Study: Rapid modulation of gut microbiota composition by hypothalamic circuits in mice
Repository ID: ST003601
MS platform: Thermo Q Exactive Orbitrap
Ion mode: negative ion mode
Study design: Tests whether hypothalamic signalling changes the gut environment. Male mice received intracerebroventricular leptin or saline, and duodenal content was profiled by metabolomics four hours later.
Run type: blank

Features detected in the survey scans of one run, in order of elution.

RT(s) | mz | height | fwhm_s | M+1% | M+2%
603 | 147.0311 | 2.9e4 | 19 | - | -
606 | 249.9424 | 1.4e5 | 45 | - | -
606 | 237.9580 | 1.1e5 | 77 | - | -
606 | 168.8373 | 6.7e4 | 90 | - | -
606 | 346.8790 | 4.6e4 | 45 | - | -
606 | 216.8851 | 3.9e4 | 26 | - | -
606 | 129.9376 | 3.8e4 | 39 | - | -
609 | 233.9304 | 1.2e5 | 61 | - | -
609 | 125.0006 | 9.9e4 | 16 | - | -
609 | 144.0314 | 6.2e4 | 45 | - | -
609 | 82.9467 | 5.0e4 | 32 | - | -
609 | 114.0208 | 4.7e4 | 58 | - | -
609 | 142.9450 | 2.8e4 | 23 | - | -
609 | 280.9273 | 2.6e4 | 19 | - | -
612 | 145.0631 | 4.3e4 | 158 | - | -
612 | 274.8786 | 3.0e4 | 39 | - | -
616 | 182.9985 | 1.2e5 | 26 | - | -
616 | 61.9901 | 8.8e4 | 32 | - | -
616 | 256.0860 | 6.7e4 | 35 | - | -
616 | 302.8984 | 4.7e4 | 84 | - | -
616 | 91.0974 | 3.7e4 | 45 | - | -
616 | 84.9437 | 3.3e4 | 32 | - | -
616 | 158.0582 | 3.2e4 | 42 | - | -
616 | 313.0985 | 3.2e4 | 32 | - | -
616 | 469.8857 | 2.8e4 | 35 | - | -
619 | 194.9250 | 6.9e4 | 87 | - | -
619 | 467.3012 | 4.1e4 | 45 | - | -
619 | 171.0787 | 4.0e4 | 119 | - | -
619 | 130.0885 | 3.4e4 | 67 | - | -
619 | 141.0318 | 2.9e4 | 77 | - | -
619 | 213.1248 | 2.6e4 | 29 | - | -
622 | 295.9205 | 8.0e4 | 55 | - | -
622 | 96.9611 | 7.5e4 | 103 | - | -
622 | 308.9327 | 6.8e4 | 84 | - | -
622 | 194.9067 | 5.9e4 | 45 | - | -
622 | 254.9059 | 5.2e4 | 16 | - | -
622 | 373.8979 | 5.1e4 | 22 | - | -
622 | 172.0989 | 3.0e4 | 61 | - | -
622 | 324.9072 | 2.6e4 | 13 | - | -
625 | 164.9487 | 5.9e4 | 26 | - | -
625 | 156.0676 | 3.3e4 | 19 | - | -
625 | 115.0414 | 3.3e4 | 32 | - | -
625 | 134.0506 | 2.6e4 | 29 | - | -
628 | 196.9477 | 1.2e5 | 29 | - | -
628 | 90.9854 | 6.4e4 | 74 | - | -
632 | 145.9509 | 1.0e5 | 29 | - | -
632 | 61.9865 | 7.1e4 | 26 | - | -
632 | 302.9248 | 6.5e4 | 80 | - | -
632 | 280.9084 | 5.1e4 | 19 | - | -
635 | 335.8911 | 1.5e5 | 22 | - | -
641 | 354.9386 | 5.7e4 | 29 | - | -
641 | 117.9300 | 3.3e4 | 32 | - | -
644 | 142.9829 | 1.0e5 | 173 | - | -
644 | 100.9345 | 7.4e4 | 32 | - | -
644 | 368.8997 | 3.5e4 | 77 | - | -
644 | 271.9237 | 3.3e4 | 35 | - | -
644 | 276.9221 | 3.2e4 | 26 | - | -
648 | 144.9246 | 1.4e5 | 45 | - | -
648 | 299.9192 | 1.0e5 | 93 | - | -
648 | 124.0164 | 3.0e4 | 16 | - | -
648 | 273.0198 | 2.9e4 | 48 | - | -
648 | 152.9970 | 2.8e4 | 45 | - | -
648 | 140.0115 | 2.7e4 | 26 | - | -
648 | 178.9782 | 2.3e4 | 26 | - | -
654 | 367.9069 | 6.1e4 | 48 | - | -
654 | 92.0351 | 3.9e4 | 29 | - | -
654 | 231.9441 | 3.6e4 | 35 | - | -
654 | 234.9218 | 3.1e4 | 19 | - | -
657 | 264.9342 | 1.5e5 | 64 | - | -
657 | 450.2861 | 5.2e4 | 90 | - | -
657 | 84.9912 | 2.9e4 | 19 | - | -
660 | 453.3050 | 6.4e4 | 83 | - | -
660 | 316.8749 | 2.8e4 | 32 | - | -
664 | 260.9161 | 3.2e4 | 77 | - | -
664 | 281.9244 | 3.1e4 | 54 | - | -
667 | 91.9909 | 4.9e4 | 26 | - | -
667 | 444.9076 | 4.3e4 | 93 | - | -
667 | 157.9718 | 3.9e4 | 90 | - | -
670 | 90.9950 | 1.2e5 | 26 | - | -
670 | 182.9798 | 7.4e4 | 93 | - | -
670 | 91.0231 | 5.8e4 | 61 | - | -
670 | 172.9423 | 3.6e4 | 90 | - | -
670 | 325.9065 | 3.0e4 | 26 | - | -
673 | 332.9221 | 9.8e4 | 45 | - | -
673 | 376.9206 | 7.5e4 | 58 | - | -
673 | 82.9467 | 2.6e4 | 26 | - | -
676 | 181.9774 | 5.4e4 | 99 | - | -
676 | 90.9344 | 3.5e4 | 19 | - | -
676 | 183.0552 | 2.1e4 | 22 | - | -
680 | 328.9039 | 3.8e4 | 22 | - | -
680 | 187.1094 | 2.7e4 | 23 | - | -
683 | 112.9909 | 7.4e4 | 35 | - | -
683 | 101.0256 | 3.5e4 | 42 | - | -
683 | 156.0677 | 3.5e4 | 83 | - | -
689 | 510.8809 | 4.5e4 | 70 | - | -
689 | 453.2858 | 4.4e4 | 227 | - | -
689 | 201.1253 | 3.0e4 | 19 | - | -
689 | 90.9648 | 2.8e4 | 22 | - | -
693 | 536.8835 | 4.6e4 | 48 | - | -
693 | 140.0366 | 4.5e4 | 45 | - | -
696 | 428.9621 | 4.1e4 | 70 | - | -
696 | 396.8916 | 3.8e4 | 67 | - | -
696 | 165.0315 | 3.1e4 | 26 | - | -
699 | 68.9942 | 3.4e4 | 38 | - | -
699 | 139.0049 | 3.3e4 | 73 | - | -
699 | 384.8621 | 2.5e4 | 13 | - | -
699 | 185.0940 | 2.1e4 | 16 | - | -
702 | 112.9828 | 8.8e4 | 51 | - | -
702 | 376.9035 | 4.4e4 | 58 | - | -
702 | 90.9115 | 3.5e4 | 55 | - | -
702 | 152.9971 | 2.6e4 | 42 | - | -
702 | 327.2334 | 2.4e4 | 13 | - | -
705 | 394.8908 | 1.4e5 | 128 | - | -
705 | 109.0420 | 5.6e4 | 80 | - | -
705 | 530.8647 | 4.1e4 | 51 | - | -
705 | 138.0321 | 4.0e4 | 131 | - | -
705 | 130.0885 | 2.8e4 | 29 | - | -
709 | 468.8969 | 5.1e4 | 77 | - | -
709 | 124.0415 | 3.1e4 | 70 | - | -
712 | 182.9977 | 9.6e4 | 80 | - | -
712 | 126.9063 | 6.7e4 | 150 | - | -
712 | 444.8910 | 2.8e4 | 35 | - | -
712 | 84.9913 | 2.5e4 | 32 | - | -
715 | 91.0149 | 1.1e5 | 13 | - | -
715 | 249.9640 | 5.9e4 | 96 | - | -
715 | 605.8874 | 3.5e4 | 51 | - | -
718 | 588.8980 | 1.1e5 | 58 | - | -
718 | 229.0055 | 7.6e4 | 64 | - | -
718 | 144.0314 | 5.5e4 | 54 | - | -
718 | 656.8852 | 4.8e4 | 48 | - | -
718 | 129.0328 | 4.6e4 | 61 | - | -
718 | 192.0675 | 3.7e4 | 48 | - | -
718 | 82.9467 | 3.3e4 | 19 | - | -
718 | 201.1252 | 3.1e4 | 19 | - | -
718 | 578.8695 | 2.7e4 | 45 | - | -
721 | 469.9128 | 1.1e5 | 64 | - | -
721 | 114.9911 | 9.6e4 | 128 | - | -
721 | 442.8940 | 8.2e4 | 61 | - | -
721 | 308.9161 | 5.6e4 | 86 | - | -
724 | 306.9191 | 1.4e5 | 112 | - | -
724 | 374.9068 | 9.9e4 | 83 | - | -
724 | 537.8995 | 6.8e4 | 70 | - | -
724 | 145.0631 | 3.8e4 | 103 | - | -
728 | 90.9934 | 1.1e5 | 10 | - | -
728 | 182.9977 | 1.1e5 | 67 | - | -
728 | 123.0628 | 4.2e4 | 57 | - | -
728 | 325.9065 | 3.5e4 | 38 | - | -
731 | 400.9097 | 6.3e4 | 106 | - | -
731 | 137.0420 | 4.0e4 | 22 | - | -
734 | 360.9743 | 4.7e4 | 77 | - | -
734 | 250.9648 | 3.8e4 | 54 | - | -
734 | 138.8614 | 2.8e4 | 38 | - | -
734 | 163.9094 | 2.5e4 | 22 | - | -
737 | 450.2859 | 4.2e4 | 57 | - | -
737 | 418.9155 | 4.1e4 | 74 | - | -
737 | 124.0164 | 3.8e4 | 58 | - | -
737 | 134.0504 | 2.5e4 | 19 | - | -
740 | 462.8780 | 8.2e4 | 96 | - | -
740 | 183.0052 | 3.5e4 | 96 | - | -
740 | 396.8915 | 3.5e4 | 48 | - | -
740 | 296.9817 | 3.4e4 | 19 | - | -
740 | 90.9720 | 2.9e4 | 19 | - | -
747 | 173.0940 | 2.5e4 | 26 | - | -
750 | 90.9827 | 1.5e5 | 13 | - | -
750 | 376.9206 | 3.1e4 | 48 | - | -
750 | 375.2756 | 2.9e4 | 51 | - | -
750 | 459.8839 | 2.7e4 | 32 | - | -
753 | 91.0207 | 8.9e4 | 86 | - | -
753 | 391.8971 | 3.9e4 | 106 | - | -
753 | 417.8996 | 3.2e4 | 35 | - | -
753 | 157.9717 | 2.8e4 | 16 | - | -
753 | 200.9536 | 2.6e4 | 54 | - | -
756 | 91.0158 | 1.3e5 | 32 | - | -
756 | 240.9290 | 6.2e4 | 22 | - | -
763 | 159.9874 | 5.3e4 | 89 | - | -
763 | 92.0351 | 4.4e4 | 38 | - | -
763 | 330.8988 | 3.0e4 | 42 | - | -
763 | 163.9094 | 3.0e4 | 22 | - | -
763 | 666.1630 | 2.2e4 | 80 | - | -
766 | 326.9034 | 1.4e5 | 266 | - | -
766 | 146.9732 | 8.6e4 | 58 | - | -
766 | 224.9998 | 7.8e4 | 118 | - | -
766 | 323.9094 | 7.6e4 | 141 | - | -
766 | 137.0256 | 5.1e4 | 291 | - | -
769 | 187.9351 | 5.2e4 | 170 | - | -
769 | 349.9127 | 4.4e4 | 74 | - | -
769 | 136.0357 | 2.9e4 | 32 | - | -
769 | 182.9229 | 2.3e4 | 29 | - | -
772 | 207.0516 | 1.2e5 | 160 | - | -
772 | 146.9625 | 7.1e4 | 26 | - | -
772 | 101.0255 | 5.5e4 | 29 | - | -
772 | 384.8620 | 4.9e4 | 157 | - | -
772 | 140.0367 | 3.6e4 | 45 | - | -
776 | 172.0990 | 2.1e4 | 29 | - | -
779 | 170.9453 | 9.9e4 | 144 | - | -
779 | 182.9971 | 9.5e4 | 64 | - | -
779 | 350.9285 | 6.9e4 | 131 | - | -
779 | 292.9866 | 6.1e4 | 240 | - | -
779 | 450.2859 | 4.1e4 | 29 | - | -
779 | 115.0414 | 3.3e4 | 80 | - | -
